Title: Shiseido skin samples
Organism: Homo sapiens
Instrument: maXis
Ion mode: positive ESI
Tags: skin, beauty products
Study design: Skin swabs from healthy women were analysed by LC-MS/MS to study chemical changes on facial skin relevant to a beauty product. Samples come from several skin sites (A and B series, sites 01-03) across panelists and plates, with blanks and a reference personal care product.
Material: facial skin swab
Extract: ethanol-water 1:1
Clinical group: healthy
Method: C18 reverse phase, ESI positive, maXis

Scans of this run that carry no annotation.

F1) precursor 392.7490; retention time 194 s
89.0612 999
133.0895 771
181.0566 220
188.1044 240
202.1082 258
210.1173 264
220.0571 234
283.0691 214
287.1496 237
303.1425 214
310.9049 270
316.2176 296
324.3488 293
334.1115 399
345.8936 313
354.8862 325
359.7185 375
360.0399 211
370.9158 249
372.9852 296
375.2114 328
391.2004 343

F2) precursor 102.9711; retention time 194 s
84.9613 999
84.9876 85
88.0231 180
90.0202 92
102.9687 50

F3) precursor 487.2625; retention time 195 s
89.0642 51
133.0885 44
205.0394 26
233.0701 26
251.0799 44
261.1297 30
269.0898 31
334.8661 36
355.8577 27
376.8243 44
377.8835 31
428.8445 32
437.2281 38
438.1420 27
446.8647 28
459.8727 29
463.2647 29
464.8695 35
484.2532 192
484.7511 164
485.2607 152
487.2621 999

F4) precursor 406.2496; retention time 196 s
89.0595 674
133.0854 790
155.1005 156
177.1126 999
214.9216 224
221.1377 321
223.9290 157
265.1654 181
283.1727 175
287.1787 239
292.8427 137
311.8888 181
311.9455 185
316.8479 146
343.1854 132
347.8783 179
358.8998 169
368.8944 236
369.8829 185
378.8611 170
380.8554 170
387.2295 136

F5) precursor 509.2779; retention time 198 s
133.0933 45
181.0496 208
207.0546 31
219.1185 32
325.0929 53
343.1099 44
377.1362 43
383.3576 36
408.8483 53
413.9445 36
426.1652 34
437.2293 32
450.2356 32
498.2848 70
498.4924 140
498.9940 100
499.4844 52
506.2604 247
506.7687 80
507.2815 82
507.4931 185
509.2744 999

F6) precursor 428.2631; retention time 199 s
80.0554 56
89.0602 731
107.0728 86
115.0792 75
120.0839 47
133.0864 999
134.0928 120
135.0964 49
147.1180 49
155.0993 61
175.0921 49
177.1140 280
185.0848 59
221.1389 115
265.1711 75
283.1704 84
327.2002 131
329.8799 52
369.3742 72
387.8488 49
395.1222 56
397.3440 48

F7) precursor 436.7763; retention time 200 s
89.0599 489
128.1122 124
131.0712 131
133.0870 999
146.0933 135
169.1300 100
177.1143 190
186.1252 156
188.1053 312
197.1090 118
232.1308 287
239.1500 104
265.1621 117
283.1742 364
284.1806 136
327.1976 134
340.8242 183
351.9211 113
359.7955 101
371.2226 103
380.8289 102
428.8372 151

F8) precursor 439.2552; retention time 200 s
89.0604 999
121.0365 201
133.0838 515
175.1048 255
177.1125 718
184.1015 286
221.0564 222
235.9088 214
262.0624 196
266.8870 244
287.8844 207
312.8458 225
331.1727 194
341.8788 257
352.8502 222
391.1838 196
402.3643 240
404.2470 209
416.7294 205
416.8989 227
429.7851 205
437.2140 205

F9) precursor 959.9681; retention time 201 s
160.0738 113
297.0589 116
327.1136 72
354.0696 96
394.2130 69
410.8779 90
452.7765 117
477.1248 103
504.3008 80
622.7667 141
653.0901 90
676.6601 94
679.6447 110
717.7007 128
730.6531 82
754.1703 76
757.6718 110
827.8467 73
856.8902 83
894.1049 130
907.6373 80
959.9557 999

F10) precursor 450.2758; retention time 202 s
89.0594 684
117.0913 120
124.0802 64
131.0685 90
133.0866 999
164.1044 46
175.0963 45
177.1125 336
178.1199 65
199.1258 59
200.1331 44
201.1151 60
221.1371 217
239.1505 99
243.1520 67
283.1757 150
320.8885 66
371.2322 62
400.2578 49
414.8268 48
432.8704 53
448.3051 48

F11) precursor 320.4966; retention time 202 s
174.0721 225
207.0539 302
218.0998 504
223.9331 313
227.1013 486
232.9363 550
237.0617 245
240.1100 500
245.8777 241
249.8956 241
249.9518 218
251.0839 999
262.1268 332
269.8725 236
272.8956 266
277.0955 754
293.1435 411
298.8971 261
299.9020 277
304.9130 220
309.9193 288
310.0984 236

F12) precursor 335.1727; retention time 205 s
90.0626 24
111.1210 26
133.0844 28
159.0752 34
161.0655 36
177.0672 29
189.0386 38
196.0916 30
209.0583 28
218.1007 47
233.0713 80
240.1168 105
251.0823 32
277.0946 43
284.1400 30
288.0741 24
308.9094 37
321.1267 40
333.0115 27
333.0620 614
333.1789 52
335.1726 999

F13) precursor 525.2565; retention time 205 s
137.0630 65
186.0442 69
189.0357 81
207.0562 121
233.0680 259
251.0820 195
277.0962 249
348.1604 80
351.8290 75
405.1940 65
436.2124 86
458.2228 94
480.2415 304
480.7432 102
491.2581 307
491.7612 90
492.2684 154
494.2705 119
502.2545 999
502.7553 882
503.2571 273
507.2811 105

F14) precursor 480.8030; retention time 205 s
89.0655 138
115.0753 74
133.0871 999
134.0901 97
166.0918 126
175.0958 176
177.1133 307
188.1024 258
210.1138 124
221.1376 175
239.1444 77
254.1424 102
276.1513 89
283.1773 121
314.8511 106
368.8798 94
410.8467 83
446.8677 120
464.8806 126
472.2888 83
473.2857 91
479.2409 76

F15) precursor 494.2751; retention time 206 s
89.0602 430
102.0690 57
107.0714 64
117.0937 53
124.0808 30
131.0698 49
133.0865 999
133.1151 32
134.0860 63
155.0994 39
177.1133 545
178.1128 34
199.1275 118
221.1387 176
239.1461 37
243.1579 41
265.1715 40
283.1743 110
284.1808 38
327.2026 79
371.2203 39
494.2710 293

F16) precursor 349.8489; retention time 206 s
133.0869 44
152.0620 38
174.0742 39
175.0894 40
189.0452 73
196.0832 47
207.0508 26
218.0977 48
219.1136 50
227.1063 33
233.0704 150
251.0805 121
262.1254 93
263.1299 37
264.1265 48
277.0906 33
278.1013 42
283.1780 28
289.9076 26
295.1046 26
330.3822 38
349.8458 999

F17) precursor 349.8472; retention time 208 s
141.1065 89
148.0565 87
174.0727 252
190.0427 88
215.0588 86
218.1044 123
232.9304 97
233.0683 154
234.0845 104
235.9152 116
251.0784 82
260.9165 91
261.9073 82
262.9143 132
277.3457 108
301.9693 136
309.3746 101
313.8775 84
321.3813 81
329.8884 100
347.1333 112
349.8448 999

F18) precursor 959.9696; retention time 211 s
177.9873 100
420.1191 104
515.7680 198
540.6490 155
566.9482 95
572.1187 106
572.7380 118
580.2433 240
622.7429 127
726.6537 100
773.7503 118
778.7490 127
801.0066 125
802.0302 115
811.3779 124
872.3116 119
890.7429 145
919.8284 133
942.5823 128
943.2900 127
958.0083 157
959.9591 999

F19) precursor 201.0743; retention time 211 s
138.9656 39
146.9143 44
159.9665 33
175.0182 57
177.9580 27
177.9826 54
181.9941 30
182.9798 32
184.9687 28
188.1063 62
191.0011 35
191.9443 40
191.9800 36
194.9877 52
201.0742 999

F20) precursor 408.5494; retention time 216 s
89.0610 335
133.0859 971
166.0904 283
177.1143 697
189.0427 550
196.0838 511
207.0552 496
221.1366 299
232.9466 230
233.0734 828
240.1145 806
251.0850 709
262.1247 329
277.0993 999
297.8448 250
303.1132 253
321.1242 452
349.1897 262
365.1507 345
370.8772 316
388.8910 392
400.6918 235

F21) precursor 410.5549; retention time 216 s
89.0612 265
133.0869 999
134.0898 121
155.1027 127
166.0900 217
177.1114 573
189.0433 103
193.0667 95
207.0544 142
210.1206 79
215.0585 102
218.0943 92
221.1416 208
239.1480 97
240.1099 138
251.0800 86
277.0897 123
283.1761 178
303.1425 80
309.1825 77
370.8795 84
408.8854 882

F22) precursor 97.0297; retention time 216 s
88.9955 999

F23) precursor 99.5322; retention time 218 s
82.0242 244
88.0219 999
97.0342 423

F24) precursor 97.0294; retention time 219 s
78.9966 999

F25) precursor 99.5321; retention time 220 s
79.0173 719
88.0235 766
90.0097 144
97.0270 999

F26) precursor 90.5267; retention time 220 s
79.0174 587
88.0242 999

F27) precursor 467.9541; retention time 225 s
89.0616 337
90.0635 75
102.0686 62
113.0588 51
120.0765 52
131.0696 79
133.0861 999
134.0934 50
161.1136 55
166.0922 83
175.0944 67
177.1126 625
188.1066 58
201.1158 54
221.1381 220
232.1262 61
283.1790 49
388.9016 68
393.2137 87
411.8308 57
437.2297 122
446.8564 53

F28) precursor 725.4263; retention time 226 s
87.0432 175
89.0619 549
117.0971 164
133.0875 999
177.1155 366
178.1155 154
221.1416 542
232.1339 333
283.1717 182
298.1718 171
397.2453 218
415.2489 169
430.7416 172
439.2596 216
483.9183 188
534.8085 167
584.5712 164
655.3616 174
685.3124 200
692.1683 156
723.2221 664
725.4225 468

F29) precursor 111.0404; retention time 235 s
87.0058 236
88.0241 999
91.0276 93
97.0300 485
99.8812 32

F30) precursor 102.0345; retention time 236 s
79.0200 185
84.9601 999
85.0118 26
88.0247 96

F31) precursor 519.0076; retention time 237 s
133.0850 164
188.0188 168
203.0705 147
207.0521 227
233.0741 373
272.8941 145
288.8830 143
291.0689 146
348.9835 153
421.7463 151
428.1204 146
488.8225 177
489.7690 149
498.4958 256
507.4957 999
507.8038 150
507.9878 151
508.0218 155
508.4913 248
510.0017 297
511.2732 158
516.5018 286

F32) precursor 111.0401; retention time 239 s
88.0233 999
89.0259 330
109.0364 337

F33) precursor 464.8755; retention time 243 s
184.0332 268
251.1177 260
254.8705 308
255.1332 331
257.8879 266
260.9661 260
308.0720 315
332.8738 289
350.8784 592
361.2554 268
368.8874 723
374.8214 421
388.8852 258
392.8273 520
410.8395 405
428.8526 649
434.8125 281
446.8604 818
448.8615 289
450.1165 297
462.8129 292
464.8727 999

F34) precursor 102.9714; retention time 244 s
84.9595 999
86.1660 32
102.9730 259

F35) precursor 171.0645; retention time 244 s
88.9505 172
93.0763 49
130.0605 276
135.1163 239
171.0628 999

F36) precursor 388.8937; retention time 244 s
235.9030 312
300.8545 272
302.8680 237
311.8755 293
315.0836 240
316.8520 490
327.8393 248
334.2104 363
334.8712 269
350.8732 399
351.1344 218
352.8662 291
354.8850 581
358.1791 312
368.8759 267
370.0322 218
370.2671 248
370.8874 999
372.8921 326
379.7214 221
386.8866 519
388.8937 724

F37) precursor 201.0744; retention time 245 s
164.9245 13
172.1080 36
182.9711 8
183.9568 57
184.9719 73
201.0759 999

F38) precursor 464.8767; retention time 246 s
133.0884 436
175.0862 297
207.0586 378
214.9287 258
251.0885 258
281.8552 358
291.8997 258
310.1565 273
315.8526 256
332.8647 497
341.8554 300
368.8791 478
369.8862 256
374.0797 297
392.8312 431
393.8397 300
394.8328 334
428.8596 573
446.8642 999
447.8584 434
462.2556 366
464.8729 626

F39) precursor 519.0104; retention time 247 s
90.0642 212
235.0948 158
249.1075 187
306.8849 145
322.8878 143
338.0521 137
381.8955 183
395.4815 137
400.9890 142
420.8374 140
435.8309 183
449.3404 240
453.9507 137
472.7921 140
480.4774 153
498.4896 300
500.7503 217
501.4059 143
507.4941 999
507.8974 145
508.6610 187
516.5124 170

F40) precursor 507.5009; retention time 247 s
144.0761 141
247.9309 99
248.9120 94
256.0003 92
256.9537 90
314.3798 100
316.3360 140
321.9438 86
332.6882 118
354.3631 85
391.8683 94
395.4697 83
433.2399 99
446.8584 84
452.4775 85
452.7896 155
454.9292 150
471.2597 90
478.9474 100
486.7253 97
498.4910 255
507.4977 999

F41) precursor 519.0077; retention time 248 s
89.0579 184
103.0767 175
233.0689 190
242.1124 199
259.9443 161
294.0822 167
308.1617 218
413.2561 165
425.2271 188
434.9344 224
442.9747 161
485.8028 222
486.1424 203
490.2543 203
498.4919 999
499.0414 169
499.2850 179
507.4989 931
508.0219 262
508.5225 230
517.3187 218
519.0052 186

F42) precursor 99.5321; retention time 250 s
79.0177 999
88.0229 528
97.0050 41
97.0285 924

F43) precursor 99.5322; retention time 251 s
79.0182 394
81.0098 206
88.0248 999
89.0010 153
91.8718 31
91.9368 35
97.0303 279

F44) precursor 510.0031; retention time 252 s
85.0674 115
133.0913 167
137.0627 154
177.1145 291
199.1176 98
223.0988 106
240.1195 104
277.1013 119
312.9674 103
379.8228 98
384.1490 105
390.3470 96
433.9461 132
461.0170 119
463.2571 105
480.4722 135
498.4933 680
500.9769 96
507.5043 999
507.9966 264
508.0336 151
508.2846 105

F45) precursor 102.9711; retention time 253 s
84.9623 999
88.0228 500
97.0280 359
102.9698 477

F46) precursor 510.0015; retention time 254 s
133.0899 115
146.0917 152
157.1069 139
168.9831 186
217.9151 177
226.1524 131
247.9383 133
283.1587 195
298.1604 146
319.9338 124
341.9480 140
391.8501 115
417.1007 119
453.9432 173
489.4601 152
491.9288 140
498.4941 480
498.9929 238
507.3046 166
507.3269 165
507.5025 999
508.2251 131

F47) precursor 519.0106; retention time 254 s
89.0562 216
133.0874 258
149.1015 206
161.1200 397
177.1066 189
223.9083 195
227.1056 181
243.8733 179
319.3716 189
334.8580 185
347.1133 214
381.8721 243
406.2869 278
419.2246 179
460.1322 239
498.5026 411
507.2246 187
507.4955 999
516.1708 216
517.2282 201
517.2708 285
517.3057 318

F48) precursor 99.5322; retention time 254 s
79.0042 166
79.0223 233
81.0062 133
87.0051 120
88.0247 999
89.0235 179
97.0310 949

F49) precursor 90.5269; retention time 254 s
79.0209 562
88.0236 999
90.5248 179

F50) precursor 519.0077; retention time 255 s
211.9433 245
265.1552 257
313.1051 272
314.8901 257
320.9192 281
336.8759 251
342.7089 272
373.1581 357
376.0197 279
393.8160 300
420.8740 400
425.1130 342
427.8306 321
441.4725 487
441.8328 342
481.0042 339
481.4771 245
498.4900 920
498.9912 303
507.4951 999
508.0045 345
517.3038 272

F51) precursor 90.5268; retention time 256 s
79.0182 884
88.0256 999
88.0580 135
88.0727 263

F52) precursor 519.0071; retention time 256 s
157.1032 277
195.0969 259
247.0406 257
288.2462 282
295.9156 229
379.2558 297
416.8212 330
417.2875 337
433.9413 277
448.4825 244
453.9488 249
464.0027 226
480.7758 226
487.1368 229
498.4991 614
499.0123 272
504.1140 226
507.4983 999
509.8189 327
516.2637 327
516.7680 543
517.2748 269

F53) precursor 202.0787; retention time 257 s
132.9555 407
138.1284 281
156.9765 269
162.9967 420
164.9709 315
167.0343 273
173.9348 479
176.9763 273
177.9765 420
184.9444 357
184.9721 340
185.1952 139
187.9582 428
202.0774 999

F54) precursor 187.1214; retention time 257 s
113.0833 125
134.9424 70
152.9527 72
163.9627 116
170.9579 75
171.0138 34
187.1232 999

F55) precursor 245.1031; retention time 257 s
97.1021 87
147.0791 100
166.0708 38
187.1224 190
200.0998 72
201.9451 130
209.0538 73
212.0908 89
227.0518 53
227.0751 107
228.2259 90
229.2330 60
236.1028 306
245.1012 999

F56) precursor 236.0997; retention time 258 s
107.0848 204
125.0928 127
127.0770 246
173.0118 430
180.9168 369
182.9386 380
189.1123 54
191.0281 296
193.9440 730
209.0644 273
216.9434 419
218.0289 273
219.0546 215
227.0566 81
236.0983 999

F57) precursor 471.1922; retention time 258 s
166.0892 164
166.1315 117
227.0601 307
245.0895 101
245.1179 117
263.0829 99
283.0818 150
301.0956 249
306.1797 97
335.2094 111
346.3440 144
364.8183 130
408.1926 119
412.8386 117
413.8172 116
414.8699 100
421.2115 100
434.3078 99
447.3216 120
449.3713 120
469.2386 291
471.1867 999

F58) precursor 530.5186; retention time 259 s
238.9510 456
257.1296 353
295.1064 431
321.9275 375
338.8948 534
352.3079 375
353.9891 534
387.0850 366
405.8553 370
411.0494 370
419.8297 439
444.2741 379
451.9789 422
479.1288 629
486.2578 513
498.4962 366
506.8127 379
507.0975 418
507.4987 999
508.0352 469
510.5037 370
519.2760 413

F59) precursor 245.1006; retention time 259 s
91.0517 61
181.0120 63
181.9153 75
183.0824 69
185.1331 90
186.0545 46
199.0931 60
219.0581 64
226.2132 86
227.0612 42
233.9362 77
241.0230 69
245.0993 999

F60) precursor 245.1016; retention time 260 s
194.0889 124
200.9455 148
221.9227 121
222.9212 61
233.1108 85
245.0989 999

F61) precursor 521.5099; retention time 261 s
284.0313 179
312.0692 151
332.8558 140
335.1866 222
339.9976 143
384.1065 163
395.4842 170
411.9363 153
433.4821 179
451.9944 194
458.8215 140
480.4702 194
488.8933 143
490.7890 177
498.4904 376
498.9906 150
499.1140 145
500.4949 148
507.5001 999
507.5541 151
509.7372 145
510.5020 177

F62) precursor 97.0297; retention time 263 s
78.9973 999

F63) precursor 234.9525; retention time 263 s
152.9495 121
193.9454 116
207.0549 237
209.0261 67
209.1875 23
209.9230 119
216.9479 196
234.9517 999
